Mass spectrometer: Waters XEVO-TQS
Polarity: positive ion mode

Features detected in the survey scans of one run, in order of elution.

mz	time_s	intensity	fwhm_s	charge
224.916	565	1.6e7	10	-
334.378	567	8.3e7	209	-
334.189	567	8.3e7	197	-
459.709	567	3.0e7	189	1
240.293	567	2.6e7	197	-
334.756	567	1.6e7	136	-
239.663	567	1.3e7	134	-
225.924	567	1.2e7	26	-
225.798	567	1.2e7	24	-
460.654	567	1.1e7	102	-
226.239	567	1.1e7	26	-
225.672	567	1.1e7	12	-
348.368	567	9.5e6	118	-
258.065	569	1.3e8	12	2
258.128	569	1.3e8	12	2
258.191	569	1.3e8	12	2
258.002	569	1.3e8	12	2
257.939	569	1.3e8	12	-
257.876	569	1.3e8	12	-
258.254	569	1.3e8	12	2
258.317	569	1.2e8	12	2
257.749	569	1.2e8	12	-
257.812	569	1.2e8	12	-
257.686	569	1.1e8	12	-
258.380	569	1.1e8	12	2
257.623	569	9.4e7	12	-
257.560	569	7.7e7	12	-
486.299	569	7.6e7	191	-
258.443	569	7.3e7	12	2
257.497	569	3.6e7	10	-
259.010	569	3.3e7	14	-
259.136	569	3.2e7	14	-
259.199	569	3.1e7	14	-
259.262	569	2.9e7	16	-
259.073	569	2.8e7	14	-
259.325	569	2.6e7	16	-
240.104	569	2.3e7	197	-
259.388	569	2.1e7	16	-
225.987	569	1.2e7	34	-
226.050	569	1.2e7	30	-
225.735	569	1.0e7	14	-
348.116	569	9.8e6	118	-
486.362	571	7.9e7	184	-
485.858	571	5.8e7	187	-
261.279	571	3.3e7	64	-
260.837	571	3.1e7	66	-
260.774	571	3.1e7	62	-
485.732	571	3.0e7	182	-
260.711	571	2.9e7	62	-
416.169	571	1.5e7	18	-
416.106	571	1.4e7	8	-
415.980	571	1.4e7	14	-
243.948	571	1.3e7	8	-
415.728	571	1.3e7	8	-
416.232	571	1.3e7	18	-
415.791	571	1.3e7	12	-
416.295	571	1.2e7	20	-
226.176	571	1.2e7	28	-
243.885	571	1.2e7	10	-
415.854	571	1.1e7	14	-
416.358	571	1.1e7	12	-
280.625	571	1.0e7	68	-
305.895	571	8.9e6	132	-
486.488	573	7.7e7	187	-
485.795	573	5.0e7	184	-
487.559	573	3.3e7	182	-
260.963	573	3.3e7	62	2
261.089	573	3.2e7	68	-
260.648	573	2.5e7	50	-
141.157	573	2.3e7	40	-
487.748	573	2.2e7	158	-
140.968	573	2.1e7	44	-
140.653	573	2.0e7	38	-
140.779	573	1.9e7	42	-
318.309	573	1.9e7	28	-
317.742	573	1.9e7	24	-
317.616	573	1.6e7	10	-
488.000	573	1.2e7	98	-
141.472	573	1.0e7	60	-
485.984	575	6.9e7	184	-
486.803	575	4.4e7	184	-
318.057	575	2.4e7	28	2
141.094	575	2.4e7	36	-
141.220	575	2.4e7	40	-
141.283	575	2.2e7	36	-
141.031	575	2.0e7	42	-
239.789	575	1.9e7	160	-
140.842	575	1.9e7	42	-
124.391	575	1.8e7	42	-
317.679	575	1.7e7	24	-
183.132	575	9.7e6	213	-
348.053	575	9.5e6	110	-
348.431	575	9.5e6	118	-
486.425	577	8.0e7	191	-
486.173	577	7.8e7	184	-
486.047	577	7.3e7	184	-
486.614	577	6.9e7	184	1
124.265	577	3.9e7	40	-
261.152	577	3.5e7	64	-
487.370	577	3.5e7	184	-
261.026	577	3.5e7	62	2
140.905	577	2.1e7	50	-
123.509	577	1.4e7	48	-
325.808	577	1.4e7	118	-
240.671	577	8.9e6	94	-
141.409	579	1.6e7	54	-
141.346	581	2.0e7	40	-
306.399	581	1.1e7	122	-
306.273	581	1.0e7	114	-
305.958	581	1.0e7	124	-
132.459	581	8.8e6	68	-
241.112	581	7.7e6	20	-
140.590	583	1.4e7	40	-
376.976	583	1.1e7	88	-
335.198	583	8.1e6	112	-
457.945	585	1.1e8	195	1
140.716	585	1.8e7	44	-
460.150	585	9.7e6	106	-
124.959	585	9.5e6	30	-
91.049	585	8.3e6	106	-
377.228	585	7.8e6	10	-
458.386	587	1.3e8	195	-
458.449	587	1.3e8	199	2
458.512	587	1.3e8	201	-
458.260	587	1.3e8	201	-
458.638	587	1.0e8	197	-
457.756	587	7.1e7	199	-
305.580	587	4.4e7	201	2
459.583	587	4.3e7	195	-
281.823	587	9.9e6	88	-
306.462	587	9.6e6	114	-
91.112	587	8.7e6	102	-
376.850	587	8.0e6	68	-
348.494	587	7.8e6	110	-
281.507	587	7.5e6	34	-
305.769	589	1.4e7	138	-
306.021	589	9.2e6	132	-
306.525	589	9.2e6	12	-
335.072	589	7.9e6	92	-
306.147	591	1.0e7	106	-
402.307	591	8.7e6	102	-
282.138	593	1.2e7	92	-
282.012	593	1.1e7	90	-
376.913	593	9.7e6	68	-
334.882	593	9.5e6	118	-
281.634	593	9.0e6	76	-
281.886	593	8.6e6	88	-
334.945	595	8.6e6	120	-
90.671	595	7.3e6	16	-
142.039	595	7.2e6	32	-
281.570	595	7.1e6	64	-
402.370	597	8.9e6	98	-
402.433	597	8.8e6	84	-
281.760	597	8.6e6	86	-
402.244	597	8.2e6	110	-
348.557	597	7.3e6	16	-
402.559	597	7.2e6	80	-
267.833	599	1.0e7	116	-
346.603	599	9.2e6	28	-
124.833	599	7.8e6	18	-
347.737	599	7.6e6	112	-
408.734	599	7.0e6	50	-
346.666	599	7.0e6	14	-
141.913	599	6.9e6	48	-
125.211	601	7.8e6	38	-
125.085	601	7.0e6	36	-
377.165	603	9.1e6	70	-
376.472	603	9.1e6	34	-
268.526	603	9.0e6	104	-
409.112	603	7.7e6	130	-
267.706	603	7.3e6	102	-
376.094	603	6.4e6	26	-
459.961	605	1.1e7	104	-
402.055	605	7.8e6	100	-
90.860	605	7.7e6	102	-
401.992	607	8.0e6	104	-
91.175	607	7.9e6	116	-
402.496	607	7.9e6	98	-
335.513	607	6.6e6	68	-
267.896	609	1.0e7	118	-
401.866	611	7.5e6	50	-
362.987	611	6.7e6	20	-
376.787	613	8.6e6	28	-
376.724	613	8.5e6	48	-
389.389	613	6.0e6	44	-
268.589	613	6.0e6	102	-
182.565	615	8.6e6	30	-
388.759	615	7.2e6	68	-
279.176	615	6.7e6	36	-
375.905	615	5.5e6	12	-
376.031	617	6.5e6	18	-
268.337	619	1.2e7	130	-
90.986	619	8.0e6	96	-
278.798	619	6.9e6	64	-
263.169	619	6.4e6	36	-
263.043	619	6.0e6	30	-
240.041	621	2.4e7	191	-
389.263	621	6.9e6	20	-
318.435	625	6.6e6	92	-
376.409	625	6.5e6	36	-
